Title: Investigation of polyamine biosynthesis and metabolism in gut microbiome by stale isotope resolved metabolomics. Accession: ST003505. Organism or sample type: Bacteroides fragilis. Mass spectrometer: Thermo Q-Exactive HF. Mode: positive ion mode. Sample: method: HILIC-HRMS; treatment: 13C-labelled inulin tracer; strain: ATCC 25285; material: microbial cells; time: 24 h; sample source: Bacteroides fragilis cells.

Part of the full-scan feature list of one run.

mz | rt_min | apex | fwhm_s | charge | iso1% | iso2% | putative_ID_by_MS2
120.081 | 4.49 | 1.0e7 | 6 | - | - | - | C8H10N+
230.114 | 4.52 | 7.3e6 | 71 | 1 | 11 | - | C9H16N3O4+
118.087 | 4.57 | 2.8e6 | 4 | - | - | - |
209.103 | 4.59 | 3.9e7 | 15 | 1 | 10 | 1 | C9H13N4O2+
120.081 | 4.60 | 1.1e7 | 7 | - | - | - | C8H10N+
130.050 | 4.62 | 9.9e6 | 9 | - | - | - |
120.081 | 4.64 | 1.2e7 | 2 | - | - | - | C8H10N+
136.062 | 4.67 | 1.2e8 | 8 | 1 | 6 | - |
202.180 | 4.69 | 1.3e7 | 41 | - | - | - |
102.128 | 4.69 | 5.1e6 | 10 | - | - | - |
137.065 | 4.71 | 5.9e6 | 5 | 1 | 2 | - |
86.097 | 4.71 | 5.2e6 | 5 | - | - | - |
120.081 | 4.71 | 1.4e7 | 5 | - | - | - | C8H10N+
114.066 | 4.72 | 6.9e7 | 5 | - | - | - |
86.097 | 4.76 | 5.4e6 | 5 | - | - | - |
114.066 | 4.82 | 1.2e8 | 11 | 1 | 0 | - |
227.125 | 4.82 | 8.4e6 | 10 | 1 | 10 | - |
115.070 | 4.82 | 5.8e6 | 13 | - | - | - |
102.128 | 4.83 | 4.4e6 | 8 | - | - | - |
451.401 | 4.83 | 3.0e6 | 13 | 1 | 31 | - |
118.087 | 4.84 | 3.4e6 | 6 | - | - | - |
130.050 | 4.88 | 7.9e6 | 3 | - | - | - |
130.050 | 4.91 | 7.4e6 | 7 | - | - | - |
132.102 | 4.98 | 6.8e7 | 16 | - | - | - | C6H14NO2+
120.081 | 4.98 | 3.0e7 | 13 | - | - | - | C8H10N+
114.067 | 5.04 | 1.3e7 | 5 | - | - | - |
503.421 | 5.06 | 4.6e6 | 29 | 1 | 39 | 7 | C31H55N2O3+
102.128 | 5.06 | 3.4e6 | 13 | - | - | - |
166.086 | 5.07 | 2.6e8 | 27 | 1 | 11 | - | C9H12NO2+
132.102 | 5.07 | 8.8e7 | 6 | - | - | - | C6H14NO2+
120.081 | 5.07 | 3.6e7 | 6 | 1 | 9 | - | C8H10N+
88.076 | 5.07 | 7.6e6 | 3 | - | - | - |
74.061 | 5.09 | 3.0e6 | 4 | - | - | - |
120.081 | 5.12 | 3.1e7 | 3 | - | - | - |
167.090 | 5.12 | 2.3e7 | 11 | - | - | - |
88.076 | 5.15 | 7.5e6 | 3 | - | - | - |
118.087 | 5.15 | 5.4e6 | 21 | - | - | - |
120.081 | 5.18 | 2.5e7 | 8 | - | - | - | C8H10N+
302.125 | 5.22 | 5.7e6 | 12 | 1 | 18 | - | C14H16N5O3+
74.061 | 5.24 | 3.0e6 | 3 | - | - | - |
137.046 | 5.26 | 2.6e7 | 13 | 1 | 5 | - |
187.108 | 5.27 | 7.9e6 | 31 | - | - | - | C8H15N2O3+
268.141 | 5.27 | 6.1e6 | 14 | 1 | 14 | - |
150.058 | 5.28 | 3.1e6 | 31 | - | - | - | Methionine, C5H11NO2S [M+H]+
195.088 | 5.35 | 1.1e7 | 15 | 1 | 9 | - | C8H11N4O2+
176.092 | 5.35 | 9.5e6 | 36 | - | - | - | C7H13NO4 [M+H]+
118.087 | 5.35 | 7.3e6 | 10 | - | - | - |
150.058 | 5.35 | 3.6e6 | 3 | - | - | - | Methionine, C5H11NO2S [M+H]+
74.061 | 5.36 | 3.7e6 | 9 | - | - | - |
120.081 | 5.38 | 5.6e6 | 3 | - | - | - | C8H10N+
132.102 | 5.39 | 1.7e8 | 18 | - | - | - | C6H14NO2+
212.103 | 5.39 | 3.8e6 | 15 | 1 | 11 | - |
86.097 | 5.40 | 2.0e7 | 21 | - | - | - |
244.129 | 5.40 | 1.1e7 | 20 | 1 | 10 | - | C10H18N3O4+
148.097 | 5.40 | 2.8e6 | 19 | - | - | - | C6H14NO3+
118.087 | 5.41 | 7.1e6 | 5 | - | - | - |
74.061 | 5.43 | 3.2e6 | 4 | 1 | 5 | - |
280.139 | 5.44 | 3.0e6 | 23 | 1 | 14 | - | C11H22NO7+
150.058 | 5.47 | 4.7e6 | 7 | - | - | - |
118.087 | 5.48 | 8.2e6 | 9 | - | - | - |
301.151 | 5.48 | 5.8e6 | 10 | 1 | 15 | - | C12H21N4O5+
469.436 | 5.49 | 7.8e6 | 52 | - | - | - |
115.087 | 5.52 | 2.7e7 | 13 | - | - | - | C5H11N2O+
86.097 | 5.58 | 5.5e7 | 4 | - | - | - |
132.096 | 5.58 | 4.2e6 | 6 | - | - | - |
132.107 | 5.61 | 3.6e6 | 18 | - | - | - |
147.076 | 5.61 | 3.4e6 | 23 | - | - | - |
86.097 | 5.63 | 6.2e7 | 3 | - | - | - |
115.087 | 5.63 | 6.5e6 | 5 | - | - | - | C5H11N2O+
132.096 | 5.63 | 4.2e6 | 9 | - | - | - |
132.109 | 5.63 | 3.1e6 | 2 | - | - | - |
132.102 | 5.66 | 5.2e8 | 18 | 1 | 0 | - |
133.105 | 5.66 | 4.0e7 | 17 | 1 | 2 | - |
150.058 | 5.66 | 1.0e7 | 8 | - | - | - | Methionine, C5H11NO2S [M+H]+
86.097 | 5.67 | 6.1e7 | 4 | 1 | 6 | - |
132.108 | 5.69 | 3.8e6 | 15 | - | - | - |
150.058 | 5.70 | 1.7e7 | 2 | - | - | - | Methionine, C5H11NO2S [M+H]+
133.032 | 5.75 | 4.3e6 | 7 | - | - | - |
150.058 | 5.77 | 3.3e7 | 4 | - | - | - | Methionine, C5H11NO2S [M+H]+
133.032 | 5.84 | 7.0e6 | 4 | - | - | - |
133.032 | 5.90 | 1.4e7 | 3 | 1 | 4 | - |
88.076 | 5.91 | 7.0e6 | 14 | - | - | - |
150.058 | 5.93 | 1.4e8 | 6 | 1 | 7 | 6 |
104.053 | 5.93 | 4.2e6 | 4 | - | - | - | C4H10NS+
86.097 | 5.95 | 4.1e7 | 4 | 1 | 6 | - |
184.064 | 5.95 | 8.1e6 | 18 | - | - | - |
144.102 | 5.95 | 2.9e6 | 19 | 1 | 8 | - | C7H14NO2+
100.076 | 5.98 | 7.2e6 | 5 | - | - | - |
133.032 | 6.01 | 1.7e7 | 10 | 1 | 6 | - |
116.071 | 6.05 | 3.0e6 | 6 | - | - | - |
112.051 | 6.06 | 3.8e6 | 5 | - | - | - |
150.058 | 6.09 | 1.4e8 | 4 | - | - | - |
133.032 | 6.09 | 1.4e7 | 5 | - | - | - |
258.181 | 6.09 | 9.3e6 | 21 | - | - | - |
152.054 | 6.09 | 6.5e6 | 4 | - | - | - |
225.098 | 6.10 | 1.1e7 | 15 | 1 | 10 | - | C9H13N4O3+
102.128 | 6.11 | 2.9e6 | 9 | 1 | 8 | - |
88.076 | 6.13 | 7.5e6 | 5 | - | - | - |
116.071 | 6.13 | 4.6e6 | 4 | - | - | - |
112.051 | 6.14 | 5.4e6 | 11 | 1 | 5 | - | C4H6N3O+
166.086 | 6.14 | 3.6e6 | 2 | 1 | 10 | - |
133.032 | 6.19 | 7.2e6 | 2 | - | - | - |
116.071 | 6.22 | 6.0e6 | 6 | - | - | - |
88.076 | 6.25 | 7.2e6 | 7 | - | - | - |
213.123 | 6.26 | 1.0e7 | 51 | - | - | - | C10H17N2O3+
212.095 | 6.26 | 7.2e6 | 56 | - | - | - | C7H18NO4S+
102.128 | 6.26 | 3.5e6 | 5 | - | - | - |
166.086 | 6.26 | 3.4e6 | 3 | 1 | 10 | - | C9H12NO2+
173.092 | 6.27 | 8.0e6 | 59 | 1 | 8 | - | C7H12N2O3 [M+H]+
138.055 | 6.27 | 4.0e6 | 5 | - | - | - | C7H8NO2+
116.071 | 6.32 | 7.8e6 | 6 | - | - | - |
205.097 | 6.36 | 1.2e8 | 17 | 1 | 12 | - | C11H13N2O2+
409.187 | 6.36 | 4.7e6 | 13 | 1 | 26 | - | C22H25N4O4+
188.071 | 6.37 | 3.0e7 | 18 | 1 | 12 | 1 |
72.081 | 6.37 | 3.8e6 | 11 | - | - | - |
221.092 | 6.37 | 2.8e6 | 18 | - | - | - |
166.086 | 6.39 | 6.7e6 | 2 | 1 | 7 | - | C9H12NO2+
159.092 | 6.40 | 5.2e6 | 19 | - | - | - | C10H11N2+
338.342 | 6.44 | 2.4e7 | 53 | 1 | 23 | - | C22H44NO+
138.055 | 6.44 | 1.1e7 | 16 | 1 | 8 | - | C7H8NO2+
129.102 | 6.44 | 8.7e6 | 13 | - | - | - |
102.128 | 6.44 | 3.5e6 | 30 | - | - | - |
268.104 | 6.52 | 2.8e6 | 13 | 1 | 16 | 4 |
72.081 | 6.53 | 6.4e6 | 9 | - | - | - |
72.081 | 6.63 | 8.7e6 | 4 | - | - | - |
72.081 | 6.67 | 9.4e6 | 4 | - | - | - |
148.097 | 6.73 | 5.9e6 | 17 | 1 | 6 | - | C6H14NO3+
72.081 | 6.75 | 1.5e7 | 5 | - | - | - |
72.081 | 6.81 | 1.9e7 | 4 | - | - | - |
102.128 | 6.83 | 3.0e6 | 6 | - | - | - |
455.421 | 6.87 | 5.8e6 | 36 | 1 | 31 | - |
72.081 | 6.88 | 2.3e7 | 4 | - | - | - |
72.081 | 6.91 | 3.0e7 | 4 | - | - | - |
118.086 | 6.93 | 2.9e8 | 20 | 1 | 4 | 1 |
72.081 | 6.93 | 2.9e7 | 5 | 1 | 4 | - |
119.090 | 6.93 | 1.9e7 | 11 | 1 | 1 | - |
132.102 | 6.93 | 4.5e6 | 9 | - | - | - |
132.102 | 6.97 | 3.8e6 | 2 | - | - | - |
118.089 | 7.05 | 2.9e6 | 2 | - | - | - |
117.074 | 7.10 | 6.8e6 | 6 | - | - | - |
130.086 | 7.11 | 1.7e7 | 17 | 1 | 7 | - | C6H12NO2+
117.074 | 7.12 | 7.7e6 | 2 | - | - | - |
72.082 | 7.13 | 1.1e7 | 2 | - | - | - |
72.081 | 7.16 | 9.0e6 | 3 | - | - | - |
102.128 | 7.17 | 3.6e6 | 4 | - | - | - |
116.071 | 7.19 | 2.5e8 | 7 | 1 | 7 | - |
118.087 | 7.20 | 5.9e7 | 3 | 1 | 0 | - |
70.066 | 7.20 | 4.4e6 | 4 | - | - | - |
70.066 | 7.24 | 5.6e6 | 3 | - | - | - |
121.088 | 7.24 | 3.3e6 | 7 | - | - | - |
117.075 | 7.26 | 1.7e7 | 2 | - | - | - |
118.087 | 7.27 | 2.7e7 | 7 | - | - | - |
121.088 | 7.27 | 4.0e6 | 2 | - | - | - |
130.086 | 7.27 | 4.0e6 | 4 | - | - | - | C6H12NO2+
115.999 | 7.27 | 2.8e6 | 3 | 1 | 6 | - |
116.141 | 7.28 | 3.0e6 | 4 | 1 | 6 | - |
70.066 | 7.31 | 6.8e6 | 4 | - | - | - |
100.076 | 7.33 | 7.9e6 | 2 | - | - | - |
88.076 | 7.34 | 5.9e6 | 4 | - | - | - |
121.088 | 7.35 | 6.3e6 | 9 | - | - | - |
102.128 | 7.35 | 4.8e6 | 8 | - | - | - |
116.071 | 7.36 | 5.0e8 | 13 | 1 | 7 | - | C5H10NO2+
88.076 | 7.36 | 6.8e6 | 9 | - | - | - |
70.066 | 7.37 | 8.5e6 | 6 | - | - | - |
453.405 | 7.37 | 5.1e6 | 26 | 1 | 28 | - | C27H53N2O3+
117.074 | 7.43 | 3.5e7 | 3 | 1 | 9 | - |
118.087 | 7.43 | 1.1e7 | 3 | - | - | - |
231.134 | 7.43 | 8.3e6 | 15 | 1 | 13 | - | C10H19N2O4+
121.088 | 7.43 | 6.7e6 | 2 | - | - | - |
100.076 | 7.45 | 9.2e6 | 5 | - | - | - |
102.128 | 7.45 | 4.2e6 | 5 | - | - | - |
118.087 | 7.49 | 1.0e7 | 8 | - | - | - |
116.142 | 7.49 | 3.5e6 | 5 | - | - | - |
88.076 | 7.50 | 6.7e6 | 7 | - | - | - |
189.123 | 7.51 | 3.4e6 | 21 | 1 | 11 | - |
116.076 | 7.56 | 2.8e6 | 10 | - | - | - |
136.076 | 7.58 | 4.7e6 | 6 | - | - | - | C8H10NO+
132.102 | 7.62 | 3.5e6 | 10 | 1 | 8 | - | C6H14NO2+
136.076 | 7.66 | 4.8e6 | 11 | 1 | 10 | - | C8H10NO+
165.055 | 7.67 | 7.0e6 | 16 | 1 | 11 | 3 |
102.128 | 7.67 | 4.7e6 | 7 | - | - | - |
182.081 | 7.68 | 8.9e7 | 17 | 1 | 10 | - |
166.053 | 7.68 | 1.9e7 | 16 | 1 | 5 | 4 |
158.093 | 7.68 | 1.7e7 | 12 | 1 | 7 | - | C6H12N3O2+
117.074 | 7.68 | 7.8e6 | 8 | - | - | - |
284.099 | 7.69 | 2.9e6 | 13 | 1 | 12 | - |
118.087 | 7.74 | 6.5e6 | 8 | - | - | - |
260.197 | 7.75 | 5.9e6 | 17 | 1 | 13 | - |
118.087 | 7.81 | 5.0e6 | 8 | - | - | - |
162.113 | 7.82 | 7.3e7 | 18 | 1 | 8 | - | C7H16NO3+
88.076 | 7.82 | 7.4e6 | 56 | - | - | - |
160.133 | 7.87 | 3.2e6 | 15 | 1 | 8 | - | C8H18NO2+
104.071 | 7.87 | 2.8e6 | 5 | - | - | - |
100.076 | 7.88 | 1.1e7 | 46 | - | - | - |
102.128 | 7.88 | 5.1e6 | 13 | - | - | - |
146.118 | 7.88 | 4.1e6 | 15 | 1 | 7 | - | C7H16NO2+
256.082 | 7.93 | 1.1e7 | 15 | - | - | - |
118.087 | 7.93 | 4.7e6 | 2 | - | - | - |
247.129 | 7.97 | 3.0e6 | 25 | 1 | 10 | - | C10H19N2O5+
104.071 | 8.02 | 4.4e6 | 4 | - | - | - |
118.087 | 8.04 | 4.6e6 | 7 | - | - | - |
313.175 | 8.05 | 3.0e6 | 17 | 2 | 32 | - |
246.181 | 8.09 | 4.2e6 | 19 | 1 | 13 | - |
116.071 | 8.11 | 6.9e6 | 7 | - | - | - | C5H10NO2+
118.087 | 8.12 | 4.6e6 | 5 | - | - | - |
104.071 | 8.16 | 5.4e6 | 13 | - | - | - |
175.108 | 8.17 | 6.1e6 | 23 | - | - | - | C7H15N2O3+
118.087 | 8.19 | 5.0e6 | 5 | - | - | - |
156.077 | 8.24 | 4.6e6 | 25 | - | - | - | C6H9N3O2 [M+H]+
120.066 | 8.24 | 3.2e6 | 3 | - | - | - |
321.172 | 8.27 | 7.9e6 | 15 | 2 | 31 | - |
383.400 | 8.27 | 2.8e6 | 80 | - | - | - |
104.071 | 8.33 | 3.5e6 | 7 | - | - | - |
167.082 | 8.42 | 3.2e6 | 15 | 1 | 11 | 14 |
168.077 | 8.43 | 5.9e6 | 58 | 1 | 8 | - |
104.071 | 8.49 | 3.1e6 | 10 | - | - | - | C4H10NO2+
102.128 | 8.50 | 5.0e6 | 41 | - | - | - |
118.087 | 8.51 | 3.4e6 | 7 | - | - | - |
88.076 | 8.54 | 5.5e6 | 6 | - | - | - |
156.077 | 8.56 | 1.7e7 | 10 | - | - | - | C6H9N3O2 [M+H]+
212.095 | 8.57 | 1.3e7 | 109 | - | - | - | C7H18NO4S+
252.108 | 8.57 | 4.3e6 | 19 | 1 | 13 | - | C9H18NO7+
74.061 | 8.61 | 4.4e6 | 10 | 1 | 5 | - |
120.066 | 8.62 | 1.1e8 | 17 | 1 | 5 | 1 | C4H10NO3+
102.055 | 8.62 | 1.1e7 | 17 | 1 | 5 | - |
74.061 | 8.65 | 4.2e6 | 4 | - | - | - |
102.128 | 8.66 | 4.7e6 | 2 | - | - | - |
246.181 | 8.68 | 1.1e7 | 13 | 1 | 12 | 1 | C11H24N3O3+
146.081 | 8.68 | 3.3e6 | 5 | - | - | - |
118.087 | 8.68 | 3.0e6 | 7 | - | - | - |
341.685 | 8.69 | 5.0e6 | 17 | 2 | 34 | - |
74.061 | 8.70 | 4.3e6 | 5 | - | - | - |
104.071 | 8.71 | 3.4e6 | 10 | - | - | - | C4H10NO2+
102.128 | 8.72 | 5.6e6 | 14 | - | - | - |
118.087 | 8.72 | 3.6e6 | 4 | - | - | - |
100.076 | 8.81 | 1.1e7 | 34 | - | - | - |
110.072 | 8.81 | 7.0e6 | 4 | - | - | - | C5H8N3+
146.081 | 8.81 | 6.5e6 | 12 | - | - | - | C6H12NO3+
108.056 | 8.81 | 5.8e6 | 2 | - | - | - | C5H6N3+
108.056 | 8.85 | 7.3e6 | 2 | - | - | - |
104.071 | 8.86 | 3.2e6 | 6 | - | - | - | C4H10NO2+
277.656 | 8.87 | 1.3e7 | 13 | 2 | 25 | - |
111.056 | 8.87 | 9.8e6 | 8 | - | - | - | C5H7N2O+
110.072 | 8.87 | 8.2e6 | 3 | - | - | - | C5H8N3+
247.140 | 8.87 | 5.2e6 | 12 | 1 | 12 | - | C9H19N4O4+
132.066 | 8.87 | 4.5e6 | 3 | - | - | - |
90.056 | 8.89 | 2.8e7 | 4 | 1 | 4 | - |
146.081 | 8.92 | 3.5e6 | 7 | - | - | - | C6H12NO3+
258.110 | 8.93 | 1.8e8 | 17 | 1 | 9 | 1 | C8H21NO6P+
156.077 | 8.93 | 1.7e8 | 21 | 1 | 7 | - | C6H10N3O2+
111.056 | 8.93 | 1.1e7 | 9 | 1 | 8 | - | C5H7N2O+
108.056 | 8.93 | 8.1e6 | 5 | 1 | 7 | - | C5H6N3+
174.088 | 8.93 | 7.2e6 | 16 | 1 | 8 | - | C6H12N3O3+
132.066 | 8.93 | 6.1e6 | 2 | - | - | - |
102.128 | 8.93 | 5.5e6 | 8 | - | - | - |
90.055 | 8.94 | 4.6e7 | 3 | - | - | - |
108.056 | 8.96 | 8.4e6 | 4 | - | - | - | C5H6N3+
88.076 | 8.96 | 7.5e6 | 36 | - | - | - |
110.072 | 8.97 | 9.6e6 | 12 | 1 | 7 | - | C5H8N3+
90.056 | 9.00 | 7.6e7 | 4 | - | - | - |
132.066 | 9.02 | 7.0e6 | 10 | - | - | - |
120.066 | 9.02 | 5.2e6 | 7 | - | - | - | C4H10NO3+
182.093 | 9.05 | 2.8e6 | 33 | 1 | 9 | - | C8H12N3O2+
104.071 | 9.09 | 5.0e6 | 3 | - | - | - |
90.056 | 9.10 | 1.2e8 | 3 | - | - | - |
427.390 | 9.12 | 6.1e6 | 21 | - | - | - |
90.055 | 9.16 | 1.4e8 | 8 | 1 | 4 | - |
132.077 | 9.18 | 5.8e7 | 14 | 1 | 5 | 1 | Creatine, C4H9N3O2 [M+H]+
230.096 | 9.18 | 5.2e6 | 14 | 1 | 10 | 5 | C9H16N3O2S+
102.128 | 9.21 | 5.0e6 | 4 | - | - | - |
86.061 | 9.23 | 3.0e6 | 5 | - | - | - |
90.056 | 9.23 | 1.1e8 | 3 | - | - | - |
130.159 | 9.24 | 4.0e6 | 41 | 1 | 8 | 7 | C8H20N+
100.076 | 9.25 | 1.0e7 | 25 | - | - | - |
229.130 | 9.25 | 5.3e6 | 15 | 1 | 11 | - | C9H17N4O3+
217.130 | 9.26 | 3.3e6 | 14 | - | - | - |
129.066 | 9.30 | 2.0e7 | 14 | 1 | 5 | 1 | C5H9N2O2+
332.562 | 9.30 | 3.4e6 | 13 | - | - | - |
219.098 | 9.33 | 3.8e6 | 15 | 1 | 10 | - | C8H15N2O5+
132.066 | 9.33 | 3.2e6 | 11 | 1 | 6 | - | C5H10NO3+
120.066 | 9.34 | 5.2e6 | 13 | - | - | - | C4H10NO3+
104.071 | 9.37 | 8.4e7 | 6 | - | - | - | C4H10NO2+
120.066 | 9.39 | 4.8e6 | 6 | - | - | - | C4H10NO3+
118.087 | 9.39 | 3.2e6 | 4 | - | - | - |
147.077 | 9.40 | 7.0e6 | 12 | 1 | 5 | - | C5H11N2O3+
86.061 | 9.41 | 1.6e7 | 6 | - | - | - |
87.045 | 9.42 | 2.1e7 | 6 | 1 | 5 | - |
285.653 | 9.43 | 4.7e6 | 14 | 1 | 6 | - |
86.061 | 9.45 | 2.1e7 | 2 | - | - | - |
132.077 | 9.46 | 4.4e6 | 5 | - | - | - |
118.087 | 9.46 | 3.5e6 | 5 | - | - | - |
286.151 | 9.47 | 1.2e7 | 13 | 1 | 12 | - |
105.074 | 9.47 | 1.1e7 | 8 | - | - | - |
104.071 | 9.50 | 2.0e8 | 8 | - | - | - | C4H10NO2+
87.045 | 9.51 | 3.4e7 | 5 | - | - | - |
86.061 | 9.51 | 2.9e7 | 4 | - | - | - |
69.034 | 9.52 | 3.1e6 | 8 | - | - | - |
86.061 | 9.54 | 3.3e7 | 3 | - | - | - |
105.074 | 9.54 | 1.4e7 | 2 | - | - | - |
88.076 | 9.54 | 7.0e6 | 3 | - | - | - |
102.128 | 9.54 | 5.7e6 | 19 | - | - | - |
258.145 | 9.55 | 4.5e6 | 16 | 1 | 13 | - | C11H20N3O4+
88.076 | 9.57 | 6.3e6 | 3 | - | - | - |
146.093 | 9.61 | 5.9e6 | 14 | - | - | - | 4-guanidinobutanoic acid, C5H11N3O2 [M+H]+
100.076 | 9.62 | 9.3e6 | 5 | - | - | - |
88.076 | 9.62 | 6.7e6 | 10 | - | - | - |
102.128 | 9.62 | 5.4e6 | 7 | - | - | - |
86.061 | 9.64 | 4.3e7 | 3 | - | - | - |
86.061 | 9.70 | 5.2e7 | 5 | 1 | 6 | - | C4H8NO+
69.034 | 9.71 | 5.5e6 | 12 | - | - | - |
87.045 | 9.72 | 6.6e7 | 8 | 1 | 5 | - |
105.074 | 9.72 | 2.3e7 | 12 | - | - | - |
266.124 | 9.72 | 6.3e6 | 20 | - | - | - | C10H20NO7+
86.061 | 9.75 | 4.7e7 | 3 | 1 | 0 | - | C4H8NO+
102.128 | 9.76 | 4.9e6 | 2 | - | - | - |
104.071 | 9.77 | 4.0e8 | 25 | 1 | 6 | 1 | C4H10NO2+
87.045 | 9.77 | 6.5e7 | 3 | - | - | - |
86.061 | 9.77 | 5.6e7 | 6 | 1 | 0 | - | C4H8NO+
102.128 | 9.79 | 4.6e6 | 2 | - | - | - |
106.050 | 9.79 | 3.5e6 | 3 | - | - | - |
87.045 | 9.80 | 6.8e7 | 5 | - | - | - |
69.034 | 9.80 | 5.8e6 | 5 | 1 | 6 | - |
104.073 | 9.81 | 6.6e6 | 4 | 1 | 9 | - |
102.128 | 9.83 | 5.3e6 | 5 | - | - | - |
69.034 | 9.84 | 5.4e6 | 5 | - | - | - |
104.068 | 9.84 | 2.8e6 | 8 | - | - | - |
88.076 | 9.87 | 6.9e6 | 3 | - | - | - |
227.114 | 9.87 | 4.1e6 | 13 | 1 | 12 | - |
216.063 | 9.87 | 3.9e6 | 14 | 1 | 7 | - |
87.045 | 9.87 | 5.8e7 | 7 | 1 | 3 | - |
118.087 | 9.87 | 6.1e6 | 9 | 1 | 6 | - |
136.590 | 9.89 | 5.2e6 | 5 | - | - | - |
76.040 | 9.90 | 3.7e6 | 2 | - | - | - |
88.076 | 9.91 | 6.5e6 | 4 | - | - | - |
244.166 | 9.91 | 6.3e6 | 20 | 1 | 12 | - | C11H22N3O3+
106.050 | 9.94 | 1.7e7 | 13 | 1 | 3 | 1 |
118.087 | 9.94 | 5.8e6 | 7 | - | - | - |
434.189 | 9.94 | 5.6e6 | 20 | - | - | - |
272.172 | 9.95 | 7.9e6 | 15 | 1 | 11 | 1 | C11H22N5O3+
104.071 | 9.99 | 1.4e8 | 6 | - | - | - | C4H10NO2+
100.076 | 10.00 | 1.0e7 | 20 | - | - | - |
136.590 | 10.00 | 7.8e6 | 13 | - | - | - |
76.040 | 10.00 | 6.5e6 | 7 | - | - | - |
203.114 | 10.00 | 5.6e6 | 12 | 1 | 9 | - | C7H15N4O3+
329.193 | 10.02 | 4.7e7 | 14 | 1 | 13 | 1 |
301.187 | 10.02 | 1.3e7 | 13 | 1 | 14 | 1 |
76.040 | 10.03 | 6.3e6 | 5 | - | - | - |
165.100 | 10.06 | 1.5e7 | 14 | - | - | - |
184.074 | 10.06 | 5.0e6 | 30 | - | - | - | C5H15NO4P+
105.074 | 10.06 | 4.8e6 | 8 | - | - | - |
104.071 | 10.10 | 8.3e7 | 12 | - | - | - | C4H10NO2+
102.128 | 10.10 | 6.4e6 | 13 | - | - | - |
113.071 | 10.15 | 3.1e6 | 7 | 1 | 6 | - |
176.103 | 10.16 | 1.6e8 | 14 | 1 | 7 | - | Citrulline, C6H13N3O3 [M+H]+
159.077 | 10.16 | 3.0e7 | 14 | 1 | 6 | 1 | C6H11N2O3+
351.199 | 10.16 | 2.8e6 | 11 | 1 | 16 | - | C12H27N6O6+
118.087 | 10.20 | 3.7e6 | 14 | - | - | - |
118.061 | 10.20 | 2.8e6 | 9 | - | - | - |
165.100 | 10.21 | 7.4e6 | 5 | - | - | - |
113.071 | 10.21 | 3.2e6 | 10 | - | - | - |
218.150 | 10.28 | 2.9e6 | 16 | 1 | 11 | - | C9H20N3O3+
87.045 | 10.37 | 3.6e6 | 4 | - | - | - |
102.128 | 10.38 | 8.8e6 | 44 | 1 | 7 | - |
360.150 | 10.39 | 2.0e7 | 27 | 1 | 14 | 3 |
104.071 | 10.69 | 6.2e6 | 18 | - | - | - | C4H10NO2+
118.087 | 10.69 | 3.5e6 | 17 | - | - | - |
286.151 | 10.73 | 9.8e6 | 11 | 1 | 11 | - | C11H20N5O4+
272.135 | 10.78 | 6.1e6 | 11 | 1 | 12 | 2 |
338.342 | 10.80 | 2.0e7 | 279 | 1 | 23 | - | FA 22:1 amide, C22H43NO [M+H]+
100.076 | 10.80 | 1.1e7 | 9 | - | - | - |
88.076 | 10.91 | 6.8e6 | 6 | - | - | - |
178.017 | 10.92 | 7.8e6 | 14 | 1 | 6 | 1 | C5H8NO4S+
118.087 | 10.96 | 3.3e6 | 8 | - | - | - |
223.075 | 11.07 | 2.8e6 | 13 | 1 | 8 | 5 |
232.141 | 11.09 | 3.4e6 | 12 | 1 | 9 | - |
118.087 | 11.09 | 3.2e6 | 5 | - | - | - |
102.128 | 11.12 | 6.2e6 | 58 | - | - | - |
219.134 | 11.12 | 4.8e6 | 11 | 1 | 10 | - |
118.087 | 11.12 | 3.4e6 | 4 | - | - | - |
104.071 | 11.12 | 2.8e6 | 4 | - | - | - | C4H10NO2+
100.076 | 11.13 | 1.1e7 | 56 | - | - | - |
190.119 | 11.13 | 5.4e6 | 13 | 1 | 8 | - |
218.125 | 11.17 | 2.6e7 | 12 | 1 | 7 | - | C7H16N5O3+
88.076 | 11.66 | 6.9e6 | 6 | - | - | - |
118.087 | 11.67 | 3.9e6 | 36 | - | - | - |
59.061 | 11.69 | 2.9e6 | 11 | - | - | - |
59.061 | 11.84 | 3.1e6 | 8 | - | - | - |
102.128 | 11.91 | 5.8e6 | 3 | - | - | - |
88.076 | 11.93 | 7.4e6 | 5 | - | - | - |
337.172 | 11.93 | 3.3e6 | 25 | - | - | - | C12H25N4O7+
59.061 | 11.93 | 3.0e6 | 6 | - | - | - |
88.076 | 11.98 | 7.7e6 | 4 | - | - | - |
88.076 | 12.00 | 7.7e6 | 3 | - | - | - | C4H10NO+
59.061 | 12.02 | 3.1e6 | 2 | - | - | - |
118.087 | 12.04 | 4.2e6 | 26 | - | - | - |
88.076 | 12.05 | 8.0e6 | 5 | - | - | - | C4H10NO+
59.061 | 12.05 | 3.5e6 | 3 | - | - | - |
277.103 | 12.09 | 3.6e6 | 14 | - | - | - |
59.061 | 12.09 | 2.8e6 | 1 | - | - | - |
59.061 | 12.11 | 3.3e6 | 3 | - | - | - |
